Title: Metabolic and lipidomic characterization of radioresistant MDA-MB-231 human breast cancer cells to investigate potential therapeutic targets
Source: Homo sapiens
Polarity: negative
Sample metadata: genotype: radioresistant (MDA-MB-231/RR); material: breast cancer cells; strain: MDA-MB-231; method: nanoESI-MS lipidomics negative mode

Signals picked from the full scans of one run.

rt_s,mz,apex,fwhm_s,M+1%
40,788.1,9.7e3,4,-
40,584.0,8.4e3,3,-
40,537.2,1.0e4,1,-
40,558.9,7.7e3,17,-
40,562.4,1.1e4,4,-
40,787.7,8.2e3,3,-
40,788.6,1.1e4,4,-
40,610.6,8.4e3,23,-
41,596.2,7.4e3,7,-
41,885.6,9.6e3,4,-
41,747.6,8.1e3,6,73
41,609.1,7.6e3,9,-
41,561.8,7.5e3,1,-
41,615.9,8.4e3,7,-
41,585.2,1.4e4,3,-
41,584.7,1.4e4,2,-
42,563.3,1.6e4,3,-
42,586.7,9.8e3,9,56
42,534.9,8.8e3,3,-
42,808.1,7.8e3,17,81
42,535.3,9.0e3,7,-
42,787.6,8.9e3,12,-
42,586.5,7.7e3,3,-
42,786.7,1.1e4,6,-
42,608.2,8.3e3,15,-
43,562.0,1.1e4,11,-
43,787.1,9.2e3,11,-
43,885.6,8.2e3,3,-
43,586.5,7.8e3,2,-
43,596.2,7.7e3,7,54
43,611.0,7.2e3,12,-
43,537.0,1.5e4,10,-
44,885.6,7.8e3,1,46
44,585.0,1.5e4,2,-
44,535.1,9.2e3,6,-
44,562.4,1.2e4,10,-
44,537.2,1.4e4,4,-
44,584.2,1.3e4,7,-
44,562.0,8.2e3,7,-
44,536.2,7.7e3,4,-
44,558.9,8.5e3,13,-
44,565.0,1.4e4,9,-
45,585.8,9.0e3,2,-
45,759.8,7.8e3,3,-
45,564.1,1.4e4,11,-
45,563.0,1.9e4,23,-
45,564.5,1.1e4,3,-
45,747.6,8.8e3,3,-
45,760.0,8.0e3,1,-
45,885.5,8.2e3,2,57
46,566.2,9.9e3,11,-
46,582.9,8.7e3,8,-
46,788.0,1.1e4,6,-
46,807.3,7.9e3,6,-
46,808.1,7.9e3,4,-
46,537.2,1.1e4,1,-
46,747.6,8.5e3,4,-
46,610.4,8.5e3,16,-
46,760.1,8.4e3,15,-
46,565.7,8.2e3,6,-
46,785.2,8.0e3,3,-
47,788.2,1.2e4,13,-
47,594.1,1.1e4,8,-
47,787.4,8.3e3,6,-
47,563.7,9.5e3,2,-
47,578.0,7.7e3,12,-
47,563.2,1.5e4,1,-
47,584.9,1.7e4,18,-
47,788.1,1.2e4,2,-
48,786.4,1.4e4,4,-
48,885.5,8.8e3,3,-
48,582.4,7.8e3,8,-
48,760.3,8.1e3,1,-
48,612.0,7.8e3,14,-
48,562.6,1.2e4,1,-
48,586.8,1.1e4,15,-
48,609.0,8.0e3,18,-
49,559.1,8.1e3,5,-
49,786.4,1.4e4,2,-
49,807.6,8.7e3,20,-
49,616.0,8.5e3,10,-
49,608.4,8.7e3,21,-
49,561.9,8.2e3,8,-
49,535.3,7.7e3,3,-
49,563.5,1.2e4,1,-
49,564.1,1.4e4,4,-
49,594.1,1.2e4,5,-
49,787.7,8.3e3,4,-
49,785.2,7.4e3,5,-
49,561.0,7.7e3,9,-
49,611.2,7.4e3,14,-
50,594.4,8.7e3,1,-
50,562.7,1.4e4,3,-
50,578.2,7.5e3,6,-
50,537.3,9.6e3,1,-
50,584.5,1.5e4,6,-
51,564.1,1.4e4,3,-
51,535.1,9.1e3,13,-
51,761.2,7.6e3,12,-
51,787.0,9.0e3,10,-
51,747.5,7.4e3,5,-
51,786.0,1.5e4,12,-
51,596.2,7.3e3,9,-
51,885.5,1.0e4,6,-
51,587.2,8.4e3,1,-
51,586.2,8.1e3,9,-
52,537.1,1.2e4,5,-
52,586.8,9.7e3,15,-
52,566.0,8.9e3,8,-
52,785.6,1.2e4,3,-
52,536.4,1.0e4,14,-
52,594.1,1.2e4,10,-
52,788.0,1.1e4,9,61
52,534.8,7.4e3,5,-
52,718.6,7.5e3,5,-
53,563.9,1.3e4,5,-
53,584.3,1.2e4,6,-
53,760.0,9.5e3,14,62
53,562.0,9.2e3,5,-
53,885.6,1.0e4,6,-
53,583.0,8.3e3,27,-
54,788.8,1.0e4,2,-
54,562.2,7.7e3,3,-
54,565.1,1.5e4,9,-
54,610.3,8.4e3,12,-
54,559.0,7.9e3,7,-
54,561.1,7.8e3,11,-
54,536.7,1.0e4,5,-
54,786.0,1.4e4,12,-
54,587.1,9.0e3,4,-
54,537.3,1.1e4,1,-
54,565.8,7.7e3,1,-
54,616.1,8.9e3,5,-
55,808.0,8.5e3,9,-
55,564.2,1.3e4,2,-
55,596.2,7.5e3,5,-
55,578.1,7.5e3,8,-
55,584.2,1.3e4,4,-
55,586.3,8.5e3,3,-
55,610.5,8.6e3,21,-
55,807.8,7.9e3,1,-
55,558.8,7.8e3,13,-
55,608.1,7.7e3,4,-
56,788.4,1.5e4,9,40
56,787.2,8.7e3,4,-
56,747.6,8.0e3,5,-
56,785.7,1.3e4,4,-
56,562.6,1.3e4,4,-
56,594.4,9.2e3,1,-
56,584.7,1.5e4,7,-
57,537.0,1.2e4,14,-
57,565.1,1.5e4,3,-
57,565.9,8.8e3,6,-
57,610.2,7.5e3,8,-
57,609.1,8.5e3,12,-
57,807.7,7.7e3,13,-
57,616.0,7.7e3,6,-
57,808.1,7.5e3,7,-
57,596.0,7.4e3,3,-
57,585.8,1.0e4,8,-
57,885.6,9.9e3,3,78
58,561.6,9.2e3,12,-
58,563.1,1.9e4,4,-
58,593.7,7.2e3,2,-
58,788.1,1.4e4,6,-
58,786.9,1.1e4,12,-
58,585.9,1.0e4,18,-
58,564.1,1.3e4,6,-
58,564.8,1.2e4,2,48
58,563.7,1.0e4,4,-
59,789.5,8.7e3,11,-
59,565.0,1.4e4,5,-
59,885.5,9.2e3,3,-
59,787.0,9.6e3,5,-
59,788.2,1.4e4,7,-
59,718.6,8.8e3,8,-
59,566.1,8.6e3,9,-
59,566.5,7.2e3,1,-
59,586.8,1.1e4,8,-
59,562.3,8.9e3,5,-
60,807.6,9.3e3,9,-
60,807.2,7.3e3,8,-
60,786.2,1.4e4,17,-
60,562.3,8.4e3,2,-
60,585.0,1.6e4,25,-
60,616.0,7.8e3,6,62
60,563.2,1.7e4,5,-
60,535.0,9.2e3,9,-
61,586.1,8.3e3,4,-
61,563.9,1.2e4,3,-
61,608.8,7.3e3,1,-
61,594.2,1.2e4,6,51
61,786.0,1.5e4,9,64
61,578.1,7.9e3,10,-
61,583.3,7.7e3,15,-
61,885.6,1.2e4,7,-
62,584.2,1.2e4,7,-
62,562.9,1.6e4,7,-
62,807.6,8.8e3,14,-
62,608.8,7.6e3,15,-
62,564.8,1.2e4,4,-
62,537.1,1.3e4,9,-
62,561.8,7.7e3,5,-
62,592.3,7.6e3,2,-
62,561.2,7.5e3,10,-
62,578.3,7.3e3,2,-
62,587.0,1.0e4,4,-
62,760.2,9.1e3,16,-
62,760.5,9.5e3,5,-
63,747.6,8.5e3,9,38
63,562.1,7.6e3,3,-
63,594.2,1.2e4,5,-
63,585.8,9.0e3,5,-
63,807.9,9.2e3,18,-
63,564.2,1.3e4,18,-
63,561.2,7.6e3,18,-
63,608.1,8.0e3,13,-
63,566.3,9.1e3,4,-
64,885.7,9.3e3,2,-
64,596.2,7.9e3,9,-
64,787.7,9.8e3,11,-
64,585.9,8.8e3,9,-
64,562.1,1.0e4,9,-
64,615.9,7.6e3,2,-
64,788.1,1.1e4,2,-
64,593.7,9.4e3,1,-
65,788.6,1.2e4,2,-
65,536.5,8.0e3,3,-
65,586.8,1.0e4,7,-
65,565.0,1.5e4,9,56
65,535.1,8.9e3,8,-
65,610.6,8.2e3,26,-
66,563.3,1.7e4,1,-
66,612.2,7.4e3,13,-
66,786.6,1.3e4,10,-
66,759.9,9.5e3,7,-
66,616.1,8.1e3,13,-
66,608.9,8.1e3,6,-
67,586.4,8.7e3,6,-
67,562.4,7.5e3,1,-
67,565.3,1.2e4,4,-
67,563.0,1.8e4,10,-
67,578.0,7.4e3,4,-
67,535.0,1.0e4,8,-
67,584.3,1.1e4,1,-
68,788.0,8.9e3,2,-
68,785.3,7.8e3,5,-
68,562.8,1.6e4,4,-
68,559.0,8.1e3,8,-
68,578.0,7.3e3,6,-
68,747.6,8.4e3,2,-
68,594.2,1.2e4,5,-
68,537.2,1.1e4,1,46
69,885.6,7.8e3,6,-
69,537.0,1.2e4,4,43
69,584.9,1.7e4,13,56
69,536.7,1.0e4,1,-
69,566.1,9.2e3,11,-
69,760.1,8.2e3,1,-
69,558.9,7.7e3,6,-
69,582.6,7.5e3,6,-
69,787.9,9.0e3,1,-
70,786.3,1.4e4,6,68
70,785.7,1.3e4,2,-
70,583.9,9.0e3,4,-
70,535.2,8.2e3,1,-
70,584.5,1.4e4,4,-
70,587.0,1.0e4,7,-
70,558.8,8.0e3,7,-
70,759.7,7.8e3,3,-
70,565.0,1.3e4,6,-
70,785.3,8.3e3,6,-
71,585.1,1.5e4,3,-
71,608.8,7.4e3,16,-
71,885.6,9.8e3,6,-
71,563.6,1.3e4,2,-
72,536.5,9.2e3,3,-
72,562.1,8.9e3,9,-
72,535.4,8.2e3,3,-
72,586.8,1.0e4,7,-
72,785.7,1.2e4,2,-
72,562.1,9.4e3,6,-
72,537.0,1.4e4,7,-
72,566.3,9.9e3,5,-
73,787.1,8.7e3,4,-
73,537.2,1.4e4,1,-
73,594.1,1.3e4,4,-
73,760.2,8.3e3,9,-
73,611.0,7.5e3,8,-
73,786.0,1.2e4,9,-
73,596.2,8.0e3,3,-
73,583.0,7.5e3,9,-
73,561.1,7.6e3,7,-
74,565.6,9.2e3,2,-
74,608.3,8.2e3,8,-
74,584.1,9.9e3,4,-
74,535.3,8.4e3,2,-
74,586.5,8.3e3,9,-
74,585.7,8.1e3,4,-
74,561.8,7.7e3,4,-
74,609.0,7.4e3,10,-
74,564.0,1.3e4,19,-
74,586.4,8.8e3,3,-
74,584.3,1.6e4,2,-
74,587.2,8.4e3,2,-
74,563.0,2.0e4,5,-
74,565.0,1.5e4,4,-
74,788.3,1.3e4,6,-
74,565.3,1.3e4,1,-
75,785.5,1.0e4,2,-
75,578.0,7.5e3,10,53
75,534.7,8.2e3,3,-
75,562.0,9.5e3,15,-
75,610.0,7.6e3,10,-
75,596.2,7.7e3,8,-
75,535.0,9.0e3,11,-
76,594.2,1.2e4,8,-
76,587.2,8.0e3,3,-
76,584.9,1.7e4,10,54
76,610.2,8.0e3,14,-
76,535.2,9.2e3,7,-
76,785.7,1.2e4,5,-
76,566.1,9.7e3,5,-
76,536.1,7.3e3,12,-
77,787.8,8.8e3,3,-
77,578.2,8.3e3,4,-
77,585.2,1.5e4,3,-
77,594.1,1.1e4,6,-
77,885.6,9.1e3,4,-
77,608.0,8.6e3,6,-
77,747.7,7.3e3,1,-
77,609.1,7.6e3,5,-
77,606.9,7.3e3,7,-
78,562.7,1.4e4,2,-
78,760.3,8.7e3,13,-
78,610.8,7.3e3,14,-
78,537.0,1.3e4,9,-
78,786.5,1.1e4,3,-
78,561.1,8.4e3,9,-
79,562.3,9.6e3,1,-
79,563.0,1.8e4,8,-
79,578.1,8.9e3,10,-
79,608.9,7.7e3,2,-
79,564.3,1.4e4,10,-
79,788.2,1.1e4,7,-
79,562.3,8.7e3,2,-
79,608.2,7.4e3,6,-
80,885.5,9.8e3,8,-
80,808.1,8.3e3,7,-
80,594.3,1.0e4,1,58
80,584.9,1.8e4,6,-
80,807.7,8.4e3,15,-
80,564.4,1.4e4,22,-
80,584.1,1.0e4,8,-
80,616.0,9.3e3,16,-
80,561.3,7.4e3,10,-
81,563.1,1.7e4,5,-
81,787.7,8.1e3,4,-
81,582.9,8.0e3,7,-
81,562.4,1.4e4,2,-
81,760.2,8.2e3,10,-
81,610.2,7.4e3,2,-
81,788.7,1.0e4,2,-
81,566.0,8.4e3,4,-
81,565.3,1.0e4,1,-
82,586.5,1.1e4,22,-
82,585.6,9.5e3,7,-
82,584.6,1.5e4,5,-
82,786.1,1.4e4,17,-
82,586.0,8.9e3,19,-
82,537.3,1.2e4,3,-
82,785.4,9.3e3,5,-
82,582.5,7.3e3,12,-
82,565.1,1.6e4,15,-
82,612.2,7.4e3,4,-
82,564.5,1.1e4,3,-
83,616.0,7.4e3,9,58
83,558.8,7.3e3,4,-
83,786.4,1.1e4,1,-
83,610.4,8.2e3,9,-
84,788.0,1.2e4,8,-
84,565.7,9.4e3,5,-
84,564.3,1.4e4,16,-
84,788.6,1.1e4,13,39
84,534.9,9.1e3,4,-
84,807.6,8.5e3,13,-
84,785.3,9.0e3,3,-
84,562.1,8.6e3,2,-
84,566.2,8.9e3,12,-
85,565.2,1.2e4,1,-
85,615.9,7.8e3,6,-
85,789.5,7.4e3,5,-
85,594.6,8.7e3,2,-
85,718.6,8.4e3,5,-
85,747.7,7.4e3,1,-
85,760.3,8.8e3,12,-
85,594.1,1.2e4,6,-
85,607.0,8.2e3,3,-
85,611.1,7.3e3,2,-
86,563.9,1.3e4,3,-
